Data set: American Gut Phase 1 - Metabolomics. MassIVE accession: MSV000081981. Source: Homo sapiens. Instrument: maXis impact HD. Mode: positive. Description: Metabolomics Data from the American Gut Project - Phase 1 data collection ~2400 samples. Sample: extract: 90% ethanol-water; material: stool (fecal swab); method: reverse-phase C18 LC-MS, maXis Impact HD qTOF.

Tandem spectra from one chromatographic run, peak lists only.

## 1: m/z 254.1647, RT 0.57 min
110.0679 (95)
120.0772 (89)
125.0701 (145)
167.1175 (113)
194.1294 (51)
195.1120 (1000)
196.1143 (173)
236.0676 (44)
237.1345 (59)

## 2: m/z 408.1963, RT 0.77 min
102.0532 (136)
112.0742 (130)
116.0672 (90)
126.0540 (105)
130.0533 (90)
144.0634 (312)
150.0586 (97)
164.0650 (99)
166.0854 (257)
167.0847 (101)
172.0450 (90)
180.1025 (127)
196.1014 (182)
200.1442 (94)
208.0963 (739)
212.0941 (200)
220.1092 (123)
226.1049 (308)
227.1038 (103)
244.1173 (332)
246.1471 (147)
259.0844 (127)
324.1527 (316)
354.1674 (84)
372.1784 (374)
390.1864 (270)
406.1702 (1000)
408.2014 (341)

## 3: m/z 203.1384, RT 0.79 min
84.0817 (123)
86.0942 (476)
87.0960 (70)
98.0271 (78)
98.9729 (75)
111.0417 (84)
122.0510 (50)
132.1017 (1000)
134.0875 (53)
140.1450 (78)
149.1290 (78)
150.0590 (59)
156.0434 (78)
156.0637 (75)
156.1376 (226)
157.1361 (78)
158.1199 (304)
171.1105 (89)
174.0515 (50)
175.1175 (59)
183.9530 (103)
184.0993 (64)
184.1293 (64)
187.7809 (45)
191.9650 (50)
195.0552 (56)
203.1402 (557)

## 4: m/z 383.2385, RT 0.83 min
110.0640 (61)
116.0940 (53)
132.1005 (275)
143.0878 (56)
143.1158 (209)
145.0963 (53)
146.0581 (53)
156.0692 (100)
162.1011 (71)
171.1200 (63)
189.1210 (1000)
195.1207 (121)
197.1091 (109)
219.1295 (63)
220.1336 (78)
235.0226 (56)
249.0227 (63)
283.0637 (76)
285.1463 (54)
297.1418 (141)
298.1473 (81)
299.1437 (75)
345.1635 (392)
363.1806 (138)
377.6570 (71)
381.1585 (78)
381.1884 (131)
383.2376 (70)

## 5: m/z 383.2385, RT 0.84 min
85.0268 (73)
86.0942 (61)
125.0566 (55)
126.0535 (55)
132.0993 (305)
143.1167 (213)
144.1195 (57)
173.1256 (119)
189.1232 (1000)
190.1249 (70)
195.1161 (128)
197.0937 (61)
197.1301 (57)
217.0846 (57)
231.0699 (61)
243.1461 (77)
247.1220 (59)
254.1142 (112)
297.1418 (349)
298.1500 (72)
327.1487 (79)
345.1694 (108)
346.1625 (59)
350.1680 (62)
363.1721 (119)
363.2192 (75)
364.1745 (75)
381.1884 (158)

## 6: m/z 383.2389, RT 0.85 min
83.0580 (96)
129.0534 (78)
132.1010 (567)
138.0566 (91)
143.1205 (223)
151.0989 (86)
171.1113 (172)
173.0921 (86)
176.8825 (101)
188.0635 (99)
189.1214 (1000)
190.1229 (142)
195.1210 (223)
199.1047 (94)
210.1107 (91)
216.1237 (109)
248.1160 (84)
257.0897 (86)
270.0903 (81)
278.2005 (94)
297.1411 (324)
299.1619 (111)
305.0117 (91)
309.1501 (81)
327.1560 (89)
345.1613 (349)
363.1705 (162)
381.1755 (91)

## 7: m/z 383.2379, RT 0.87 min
86.0951 (82)
123.0659 (93)
132.1012 (525)
138.0530 (125)
143.1161 (258)
161.0647 (71)
170.0778 (60)
173.1257 (125)
184.0891 (71)
186.0826 (105)
189.1225 (1000)
190.1321 (117)
195.1236 (345)
197.1293 (59)
202.0539 (59)
204.0945 (75)
212.1326 (87)
220.1368 (64)
224.1088 (60)
235.1042 (71)
257.0760 (82)
297.1426 (215)
315.1403 (68)
327.1539 (89)
345.1628 (91)
363.1737 (96)
366.1184 (62)
381.1597 (121)

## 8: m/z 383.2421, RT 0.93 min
79.0203 (67)
86.0938 (191)
129.9572 (59)
132.1011 (189)
133.1006 (72)
136.0728 (102)
143.1172 (200)
171.1114 (100)
172.0975 (63)
174.1120 (65)
189.1221 (1000)
190.1201 (70)
195.1208 (154)
207.0502 (61)
219.1675 (74)
247.1264 (61)
250.0965 (67)
251.0850 (59)
292.0411 (61)
297.1432 (341)
298.1534 (182)
327.1554 (143)
338.1858 (61)
347.1615 (81)
367.1176 (72)
375.1906 (61)
381.1234 (124)
381.2000 (126)

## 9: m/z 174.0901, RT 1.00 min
81.0339 (57)
114.0534 (61)
128.0167 (49)
130.1437 (45)
131.9196 (59)
144.0804 (151)
150.0148 (68)
153.9555 (43)
159.0648 (53)
174.0895 (1000)

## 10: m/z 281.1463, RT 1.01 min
121.0649 (117)
126.0158 (69)
135.9930 (112)
136.0735 (1000)
137.0793 (141)
160.0278 (87)
163.0625 (82)
165.0555 (79)
166.0710 (308)
168.1017 (74)
182.0804 (97)
197.9412 (87)
199.1160 (99)
203.0616 (72)
207.0754 (99)
209.9848 (84)
212.0460 (79)
221.0848 (74)
224.0865 (102)
227.0382 (74)
227.1037 (79)
229.0636 (92)
237.1296 (166)
244.1599 (92)
251.0471 (77)
251.0711 (72)
253.0873 (72)
281.1487 (831)

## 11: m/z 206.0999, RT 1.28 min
118.0629 (123)
132.0818 (88)
143.0699 (42)
144.0811 (199)
146.0591 (633)
147.0608 (63)
159.0917 (123)
188.0696 (1000)
189.0721 (166)

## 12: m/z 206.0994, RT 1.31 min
118.0640 (83)
132.0791 (51)
144.0790 (60)
146.0587 (289)
147.0629 (43)
159.0898 (78)
170.0592 (69)
188.0696 (1000)
189.0732 (123)

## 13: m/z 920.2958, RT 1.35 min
163.0546 (490)
164.0554 (604)
173.9901 (547)
187.1118 (679)
188.0711 (660)
197.0720 (547)
205.0969 (924)
223.8064 (472)
246.0330 (472)
247.9332 (1000)
277.9189 (604)
303.0329 (547)
313.0214 (604)
315.1844 (490)
341.9396 (604)
342.9265 (585)
354.1674 (490)
382.0950 (642)
437.1684 (604)
453.9443 (868)
530.1708 (528)
547.2107 (679)
655.9888 (509)
680.0135 (585)
757.1320 (679)
789.9936 (943)
830.2335 (547)
839.7435 (566)

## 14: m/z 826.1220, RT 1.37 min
115.0770 (48)
146.0631 (110)
175.9463 (43)
188.0689 (329)
205.0989 (253)
226.0837 (44)
226.2333 (49)
245.9405 (53)
267.9375 (41)
286.1876 (48)
308.0464 (41)
367.6508 (43)
372.9501 (41)
397.1913 (43)
525.0088 (41)
540.0121 (54)
548.1528 (54)
550.1198 (43)
585.2150 (48)
622.0270 (1000)
622.1586 (54)
622.5806 (46)
623.0267 (71)
637.1456 (46)
647.1252 (56)
647.2472 (41)
650.2512 (58)
734.7267 (46)

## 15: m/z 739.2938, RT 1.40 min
76.9043 (130)
127.0391 (320)
132.0760 (87)
145.0484 (200)
163.0584 (227)
164.0638 (130)
169.9755 (93)
187.7823 (133)
202.0569 (130)
205.0966 (90)
219.0880 (130)
228.0814 (103)
229.1639 (100)
253.1274 (107)
255.1286 (90)
325.1138 (1000)
326.1310 (110)
329.0221 (103)
356.9138 (93)
402.1395 (113)
420.1681 (87)
423.1112 (97)
429.0879 (100)
517.1866 (133)
527.1219 (160)
542.1873 (97)
603.1783 (103)
620.6147 (120)

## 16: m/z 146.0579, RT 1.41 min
102.9709 (33)
118.0645 (564)
122.0188 (60)
131.9977 (48)
146.0580 (1000)

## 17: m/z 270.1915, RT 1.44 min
93.0459 (200)
110.0673 (818)
118.0885 (175)
123.0642 (250)
131.0832 (112)
137.0035 (187)
138.0628 (187)
156.0776 (137)
157.0986 (162)
163.0663 (200)
176.0924 (144)
183.1206 (187)
183.1451 (100)
188.0359 (187)
193.0823 (125)
207.0437 (131)
210.1567 (162)
211.1337 (125)
214.9102 (169)
223.1529 (150)
224.1044 (156)
225.1537 (125)
234.0760 (231)
249.0148 (200)
249.0489 (106)
251.1474 (244)
270.1920 (1000)

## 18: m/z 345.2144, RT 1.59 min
86.0970 (653)
116.0691 (400)
147.9788 (493)
150.0570 (453)
171.0710 (493)
174.0566 (480)
179.0721 (600)
183.1130 (1000)
195.1302 (587)
196.0257 (427)
199.0250 (440)
199.1411 (560)
200.0865 (440)
201.1196 (427)
217.0880 (427)
228.0631 (453)
229.1151 (573)
271.0788 (413)
273.0461 (427)
273.1378 (467)
277.1264 (493)
284.1162 (467)
293.9572 (413)
297.1319 (480)
302.1128 (440)
312.3730 (480)
327.1240 (507)
343.1726 (867)

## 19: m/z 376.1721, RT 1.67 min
84.0431 (344)
86.0945 (147)
102.0544 (279)
126.0942 (132)
129.0643 (150)
132.0992 (823)
155.0730 (141)
157.0621 (254)
173.0842 (117)
181.0582 (521)
181.9919 (123)
199.0685 (323)
200.0540 (126)
201.1227 (234)
217.0804 (1000)
227.0676 (279)
243.1280 (216)
244.0972 (120)
245.0783 (907)
246.0731 (225)
247.1261 (165)
255.0256 (147)
263.0838 (147)
287.0469 (123)
312.1581 (165)
335.1305 (120)
358.1638 (231)
376.1685 (263)

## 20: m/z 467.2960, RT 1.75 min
86.0956 (43)
116.0696 (184)
229.1535 (1000)
230.1541 (104)
231.1669 (85)

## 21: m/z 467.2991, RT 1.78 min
116.0694 (132)
229.1537 (1000)
230.1567 (139)

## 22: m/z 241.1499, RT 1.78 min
89.0585 (1000)
90.0629 (302)
91.0637 (69)
107.0668 (69)
133.0838 (500)
134.0879 (484)
135.0877 (71)
151.0915 (72)
155.0687 (46)
177.1094 (140)
178.1138 (141)
179.1174 (80)
239.1475 (81)

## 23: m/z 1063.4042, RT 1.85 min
79.0032 (79)
127.0381 (313)
136.0703 (75)
145.0471 (542)
163.0590 (631)
185.0776 (77)
220.0863 (89)
229.1538 (75)
253.1339 (105)
278.0586 (70)
325.1129 (1000)
327.1149 (70)
404.1664 (86)
415.1863 (117)
450.1537 (103)
487.1716 (393)
488.1679 (115)
577.2256 (72)
582.0803 (79)
649.2181 (304)
712.2178 (91)
732.3604 (77)
739.2869 (147)
811.3173 (89)
881.3226 (86)
882.8134 (117)
973.3726 (84)
998.0963 (72)

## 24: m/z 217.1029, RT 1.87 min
81.0313 (91)
97.0251 (76)
99.0413 (67)
100.0722 (74)
128.1039 (67)
128.9834 (67)
138.0888 (60)
141.1386 (88)
142.1331 (67)
154.1233 (301)
155.1210 (76)
168.0399 (43)
171.1417 (41)
181.0604 (79)
184.0509 (62)
184.1148 (81)
185.0701 (60)
186.1284 (62)
187.0799 (67)
200.1304 (79)
202.0184 (43)
217.1042 (1000)

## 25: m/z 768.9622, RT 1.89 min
84.0417 (75)
126.0539 (105)
144.0665 (139)
146.0779 (99)
162.0754 (166)
170.0794 (251)
181.0665 (89)
188.0908 (1000)
201.0623 (75)
203.1060 (87)
211.1115 (79)
236.0776 (99)
242.0820 (71)
250.0633 (95)
267.0838 (83)
284.0867 (73)
364.1614 (79)
421.1501 (113)
423.0049 (75)
440.1963 (89)
463.2492 (71)
566.2120 (145)
567.2179 (79)
573.2070 (75)
585.3737 (91)
608.2180 (71)
615.3109 (73)
768.9649 (111)

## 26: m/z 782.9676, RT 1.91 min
96.0436 (66)
110.0593 (95)
126.0558 (114)
127.0564 (62)
128.0685 (159)
138.0533 (539)
146.0799 (78)
158.0435 (72)
168.0627 (269)
170.0806 (420)
188.0911 (1000)
189.0940 (123)
204.0868 (56)
218.0714 (92)
236.0763 (101)
310.0951 (65)
320.1911 (60)
361.1292 (168)
379.1378 (108)
421.1429 (107)
422.1483 (80)
539.2342 (68)
548.2180 (77)
566.2289 (156)
587.2209 (165)
608.2303 (101)
780.2747 (59)
782.9746 (141)

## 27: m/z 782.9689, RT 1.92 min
128.0703 (500)
138.0564 (310)
146.0787 (193)
168.0641 (231)
170.0808 (793)
183.0489 (83)
188.0915 (1000)
200.0523 (90)
205.1208 (93)
218.0653 (319)
244.1592 (86)
269.1151 (133)
325.1191 (112)
337.0983 (86)
341.0720 (95)
356.1892 (90)
361.1238 (152)
379.1319 (81)
405.1512 (81)
423.1634 (90)
452.1009 (81)
566.1613 (107)
566.2069 (179)
566.7876 (86)
568.1935 (81)
720.9430 (119)
762.2530 (95)
782.9683 (86)

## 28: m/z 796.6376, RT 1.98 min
126.0532 (148)
128.0683 (174)
138.0526 (690)
144.0638 (117)
145.0464 (85)
146.0818 (101)
168.0658 (328)
170.0818 (582)
171.0818 (70)
182.0455 (120)
186.0773 (94)
188.0909 (1000)
189.0923 (113)
200.0576 (91)
204.0854 (134)
218.0657 (347)
324.1740 (64)
361.1308 (64)
384.6587 (71)
405.1475 (117)
421.1483 (122)
566.2137 (73)
587.2258 (145)
587.7342 (268)
588.2388 (132)
608.2212 (124)
609.2330 (84)
714.2443 (63)

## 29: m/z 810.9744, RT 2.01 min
96.0438 (71)
110.0609 (45)
126.0528 (142)
128.0700 (334)
138.0528 (344)
139.0559 (94)
144.0641 (43)
146.0789 (65)
168.0653 (42)
170.0799 (364)
171.0840 (54)
186.0742 (109)
188.0907 (1000)
189.0971 (108)
200.0519 (58)
204.0846 (100)
206.1055 (48)
218.0654 (210)
236.0703 (62)
405.1517 (94)
421.1411 (100)
608.2306 (242)
609.2337 (40)
610.2438 (59)

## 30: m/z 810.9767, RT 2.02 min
126.0520 (213)
128.0695 (146)
138.0556 (484)
139.0561 (61)
146.0803 (72)
168.0643 (181)
170.0799 (581)
171.0819 (60)
186.0750 (52)
188.0910 (1000)
189.0922 (91)
200.0551 (76)
204.0886 (137)
218.0652 (130)
219.0758 (52)
236.0751 (55)
405.1508 (75)
421.1438 (178)
423.1603 (63)
608.2333 (317)
608.7320 (57)
609.2320 (90)
610.2316 (44)

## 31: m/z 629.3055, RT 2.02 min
110.0481 (69)
120.0807 (88)
128.0667 (67)
130.0842 (63)
168.0719 (65)
188.1035 (65)
223.9769 (61)
240.0926 (73)
269.0735 (61)
292.0283 (71)
293.1375 (76)
331.1835 (82)
343.1228 (101)
351.1620 (63)
365.1174 (65)
373.1446 (69)
410.1909 (71)
423.1649 (69)
425.1933 (80)
430.2064 (80)
443.1959 (88)
479.2301 (74)
484.1320 (76)
529.2922 (189)
575.3171 (71)
611.2856 (65)
612.2856 (82)
629.3105 (1000)

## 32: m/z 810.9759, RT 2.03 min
126.0527 (122)
128.0700 (185)
138.0535 (476)
146.0789 (91)
168.0652 (185)
170.0792 (728)
171.0837 (72)
188.0903 (1000)
189.0919 (110)
200.0532 (64)
204.0854 (119)
218.0661 (154)
236.0769 (49)
391.1728 (47)
405.1538 (87)
421.1446 (175)
423.1605 (142)
608.2283 (359)
609.2359 (131)
810.9780 (54)

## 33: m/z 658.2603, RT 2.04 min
138.0541 (118)
144.0641 (191)
189.0032 (135)
198.0285 (138)
212.0372 (125)
240.0521 (145)
258.1167 (122)
272.1115 (122)
276.1266 (138)
288.8590 (118)
295.1812 (135)
320.1425 (125)
321.0310 (135)
352.1783 (122)
378.1419 (112)
380.1671 (158)
396.2072 (125)
415.1177 (125)
441.1176 (112)
457.2700 (145)
472.7745 (132)
479.1714 (132)
587.1819 (125)
641.2322 (125)
642.2463 (181)
656.2603 (158)
656.2958 (151)
658.2699 (1000)

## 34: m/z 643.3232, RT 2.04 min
138.0494 (55)
143.0731 (47)
144.1058 (49)
197.1224 (41)
199.1048 (41)
234.1413 (42)
251.1034 (43)
293.1095 (43)
301.1062 (44)
311.1552 (47)
324.1173 (54)
332.1328 (48)
334.1389 (43)
345.1841 (73)
389.1751 (97)
393.1920 (43)
425.1956 (50)
426.1912 (53)
507.2230 (43)
507.2908 (69)
508.2739 (133)
509.2559 (45)
526.2897 (44)
543.3077 (125)
548.1183 (48)
625.3096 (104)
641.2997 (56)
643.3213 (1000)

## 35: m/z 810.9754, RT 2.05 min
126.0553 (89)
128.0699 (160)
138.0534 (421)
146.0794 (76)
168.0658 (157)
170.0800 (621)
171.0821 (72)
188.0906 (1000)
189.0932 (89)
200.0543 (62)
204.0855 (121)
218.0648 (211)
236.0710 (44)
405.1484 (77)
421.1451 (124)
423.1530 (69)
608.2284 (317)
609.2405 (109)
810.9792 (59)

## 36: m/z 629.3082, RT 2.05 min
167.0527 (91)
203.0949 (96)
204.0883 (93)
229.1259 (102)
232.0822 (77)
240.0758 (130)
248.1234 (89)
268.1147 (87)
300.2001 (87)
301.1560 (82)
303.1042 (91)
323.0200 (77)
329.1264 (82)
342.1208 (82)
365.1475 (84)
366.1202 (91)
416.2131 (116)
452.2232 (87)
471.1918 (87)
511.2778 (84)
525.2203 (248)
526.9094 (84)
529.2893 (216)
545.5990 (96)
567.6409 (80)
596.3691 (93)
612.2842 (260)
629.3043 (1000)

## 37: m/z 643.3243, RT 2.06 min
124.1422 (17)
197.1071 (16)
201.0080 (18)
202.1002 (23)
225.0775 (17)
294.8562 (19)
325.1850 (33)
358.1322 (18)
381.2061 (18)
408.1733 (17)
426.1818 (27)
427.1983 (32)
443.2039 (30)
457.1468 (16)
490.2625 (23)
507.2852 (28)
508.2737 (45)
509.2750 (17)
523.2843 (20)
525.2116 (31)
525.2966 (32)
543.3082 (163)
544.3123 (53)
581.3271 (20)
608.3108 (21)
625.3254 (16)
641.2360 (18)
643.3232 (1000)

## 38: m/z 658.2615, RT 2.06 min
84.0782 (56)
126.0545 (84)
143.0230 (62)
175.9758 (53)
207.9920 (65)
226.0428 (79)
227.0108 (55)
242.0632 (61)
242.0954 (62)
251.0869 (59)
276.1134 (64)
308.1043 (62)
321.1029 (131)
327.1562 (52)
342.1474 (70)
373.0609 (53)
400.0858 (56)
406.6555 (56)
427.1670 (53)
475.1934 (91)
477.2378 (52)
492.9534 (64)
513.7214 (56)
554.1772 (61)
642.2386 (55)
656.1688 (88)
656.2764 (67)
658.2629 (1000)

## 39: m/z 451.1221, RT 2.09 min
124.0727 (18)
128.0729 (25)
130.0638 (32)
131.1306 (24)
171.0765 (31)
173.0962 (20)
187.1088 (26)
203.0966 (18)
217.0879 (20)
221.1026 (21)
225.0751 (18)
229.1313 (18)
231.1284 (29)
307.1662 (23)
309.1339 (20)
331.1378 (40)
331.1734 (35)
333.0779 (23)
371.1625 (35)
376.1922 (22)
406.1942 (19)
433.1892 (27)
448.1230 (21)
448.2267 (24)
448.2546 (23)
449.1039 (28)
449.2145 (26)
451.1213 (1000)

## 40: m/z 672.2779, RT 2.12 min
209.0384 (35)
211.0486 (23)
214.0496 (22)
229.1516 (28)
241.0379 (23)
241.0631 (23)
252.0926 (34)
257.0602 (59)
266.0536 (22)
295.0723 (38)
310.1165 (23)
311.0695 (24)
350.1487 (26)
354.1357 (24)
355.1433 (29)
357.0803 (26)
373.1555 (24)
378.1518 (27)
387.2234 (39)
388.2339 (31)
391.2061 (34)
403.1363 (25)
473.1612 (23)
572.2585 (56)
573.2636 (22)
654.2755 (28)
670.2824 (83)
672.2787 (1000)

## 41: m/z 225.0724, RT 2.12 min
105.0675 (63)
112.0891 (134)
116.0725 (71)
119.0599 (66)
121.0647 (73)
152.0693 (83)
163.0880 (75)
168.0846 (100)
178.9828 (78)
179.0800 (41)
179.1135 (246)
180.1273 (56)
189.1473 (44)
190.0753 (39)
190.1792 (39)
193.0827 (71)
193.1314 (56)
195.0717 (56)
198.1124 (54)
201.1098 (119)
206.0801 (75)
207.1147 (360)
208.0012 (85)
208.1025 (68)
214.0837 (73)
225.0744 (1000)

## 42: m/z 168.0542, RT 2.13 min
84.9559 (17)
93.0702 (14)
100.9884 (14)
111.0784 (17)
113.0262 (23)
114.9712 (28)
115.0039 (16)
119.0025 (28)
120.0771 (17)
123.9088 (37)
125.0554 (51)
125.9836 (14)
126.0417 (218)
126.1694 (29)
135.0506 (48)
139.0504 (200)
139.0760 (75)
142.0403 (25)
145.0161 (36)
148.0560 (165)
155.0463 (85)
168.0542 (1000)

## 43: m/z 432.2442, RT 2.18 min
121.9294 (59)
123.1229 (49)
130.0621 (107)
133.0862 (139)
136.0767 (69)
155.0794 (70)
164.0780 (95)
173.1240 (100)
180.0766 (60)
187.1434 (310)
188.0647 (52)
195.0880 (55)
201.0738 (61)
201.1215 (59)
219.1392 (51)
226.2559 (51)
229.1548 (211)
283.1011 (78)
283.1749 (1000)
284.1794 (107)
307.1195 (57)
317.0468 (52)
347.1445 (52)
415.2325 (69)
430.1382 (73)
430.2194 (69)
430.2543 (75)
432.2435 (317)

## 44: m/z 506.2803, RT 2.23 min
89.0580 (223)
133.0836 (135)
285.1424 (44)
327.1996 (1000)
328.2024 (187)
421.2071 (65)
487.2446 (42)
506.2809 (194)

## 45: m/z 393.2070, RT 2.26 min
86.0880 (62)
104.0682 (35)
105.0513 (44)
120.0804 (60)
129.0653 (39)
130.0633 (70)
150.0589 (70)
159.0739 (45)
159.0906 (38)
171.0874 (43)
188.0697 (63)
189.1215 (36)
209.1066 (36)
215.1357 (64)
233.1636 (60)
242.0848 (35)
243.1113 (54)
245.0876 (43)
259.1117 (62)
261.1643 (52)
274.1243 (48)
279.1039 (41)
285.0921 (40)
337.1584 (38)
347.1683 (92)
356.6794 (39)
391.1435 (90)
393.2074 (1000)

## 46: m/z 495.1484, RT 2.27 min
84.0781 (10)
112.0448 (9)
116.0684 (17)
151.0392 (10)
156.0774 (9)
265.1542 (11)
266.1583 (12)
327.1365 (15)
341.1371 (9)
362.1744 (11)
363.1703 (18)
369.1418 (9)
373.1323 (14)
375.1979 (123)
376.2053 (15)
395.2184 (13)
408.2148 (21)
415.1914 (11)
438.2225 (12)
474.2653 (17)
475.2510 (14)
485.7424 (11)
492.2214 (12)
492.2531 (14)
493.1203 (10)
493.1717 (20)
493.2310 (19)
495.1490 (1000)

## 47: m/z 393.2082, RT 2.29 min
116.0744 (91)
120.0799 (102)
130.0482 (95)
132.0809 (70)
150.0575 (129)
156.0891 (66)
159.0310 (72)
185.0695 (87)
203.0757 (91)
204.1259 (106)
208.7572 (64)
216.1436 (112)
234.1285 (66)
243.1282 (74)
245.0926 (119)
246.1302 (78)
253.1099 (68)
263.0994 (64)
264.0999 (76)
307.0471 (74)
324.1443 (76)
373.1814 (104)
374.1957 (114)
375.1779 (116)
384.1447 (70)
391.1665 (150)
391.1947 (174)
393.2064 (1000)

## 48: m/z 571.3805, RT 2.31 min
86.0957 (147)
132.1034 (45)
133.0818 (46)
196.1336 (55)
245.1847 (1000)
246.1848 (146)
323.1975 (145)
327.2015 (419)
328.2063 (83)
353.2137 (55)
371.2194 (45)
533.2700 (85)
551.2845 (66)
569.2996 (83)
571.3800 (163)

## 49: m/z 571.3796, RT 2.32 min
86.0953 (323)
245.1849 (1000)
246.1888 (166)
323.1953 (71)
327.2021 (363)
569.2874 (54)
571.3730 (56)

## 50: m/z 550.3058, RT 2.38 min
86.0972 (48)
89.0592 (250)
133.0853 (325)
177.1112 (121)
194.1192 (45)
275.1316 (42)
327.1958 (46)
371.2271 (1000)
372.1947 (40)
372.2310 (152)
393.2097 (60)
437.2336 (207)
438.2401 (53)
531.2088 (223)
533.2115 (40)
547.1769 (61)
548.2629 (77)
550.3102 (620)

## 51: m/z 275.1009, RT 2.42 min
118.0605 (79)
128.0604 (73)
129.0687 (127)
130.0456 (85)
130.0660 (174)
137.0918 (53)
145.0695 (54)
147.0753 (71)
154.0643 (73)
156.0816 (207)
157.0453 (51)
159.0928 (518)
165.0701 (60)
168.0802 (137)
170.0580 (65)
176.0655 (53)
184.0741 (558)
196.0735 (101)
198.0542 (128)
202.0843 (1000)
203.0881 (148)
212.0630 (73)
229.1046 (103)
231.1124 (59)
240.0680 (56)
256.1227 (77)
258.0748 (163)
275.1020 (292)
